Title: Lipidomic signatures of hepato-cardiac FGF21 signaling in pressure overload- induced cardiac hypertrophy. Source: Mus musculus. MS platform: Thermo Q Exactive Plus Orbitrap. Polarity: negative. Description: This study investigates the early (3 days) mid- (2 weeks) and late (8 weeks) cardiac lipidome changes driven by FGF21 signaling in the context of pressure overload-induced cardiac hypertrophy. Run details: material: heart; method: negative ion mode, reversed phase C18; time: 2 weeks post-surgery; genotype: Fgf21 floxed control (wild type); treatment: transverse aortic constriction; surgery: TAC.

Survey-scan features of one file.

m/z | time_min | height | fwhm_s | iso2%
152.9956 | 6.66 | 1.2e5 | 16 | -
212.9973 | 6.66 | 1.1e5 | 15 | -
220.8867 | 6.66 | 9.8e4 | 5 | -
194.9876 | 6.66 | 9.7e4 | 18 | -
356.9994 | 6.66 | 9.4e4 | 11 | -
234.9995 | 6.66 | 8.8e4 | 20 | -
836.5800 | 6.66 | 8.7e4 | 15 | -
603.0473 | 6.66 | 8.3e4 | 13 | -
308.9982 | 6.66 | 8.1e4 | 11 | -
760.5589 | 6.66 | 7.9e4 | 6 | -
401.0425 | 6.66 | 7.9e4 | 12 | -
511.0209 | 6.66 | 7.5e4 | 14 | -
813.5274 | 6.66 | 7.3e4 | 9 | -
445.0120 | 6.66 | 7.2e4 | 23 | -
757.0504 | 6.66 | 7.1e4 | 6 | -
990.5539 | 6.67 | 1.7e5 | 9 | -
259.0009 | 6.67 | 1.4e5 | 20 | -
230.9881 | 6.67 | 8.0e4 | 9 | -
529.0308 | 6.67 | 7.9e4 | 26 | -
187.0965 | 6.67 | 7.6e4 | 15 | -
305.0033 | 6.67 | 7.4e4 | 7 | -
164.9956 | 6.67 | 7.4e4 | 18 | -
216.9922 | 6.67 | 7.2e4 | 21 | -
358.9958 | 6.67 | 7.1e4 | 23 | -
655.0605 | 6.67 | 6.7e4 | 7 | -
399.0270 | 6.67 | 6.6e4 | 14 | -
287.0126 | 6.67 | 6.5e4 | 10 | -
222.9993 | 6.68 | 1.0e5 | 21 | -
944.5639 | 6.68 | 9.8e4 | 9 | -
427.0212 | 6.68 | 9.7e4 | 19 | -
332.9984 | 6.68 | 8.0e4 | 14 | -
212.9101 | 6.68 | 7.7e4 | 6 | -
533.0423 | 6.68 | 7.5e4 | 24 | -
655.0413 | 6.68 | 7.4e4 | 17 | -
353.0249 | 6.68 | 7.1e4 | 25 | -
547.0582 | 6.68 | 6.7e4 | 11 | -
331.0027 | 6.68 | 6.7e4 | 6 | -
319.0390 | 6.68 | 6.7e4 | 10 | -
649.0322 | 6.69 | 8.1e4 | 13 | -
491.0340 | 6.69 | 6.8e4 | 15 | -
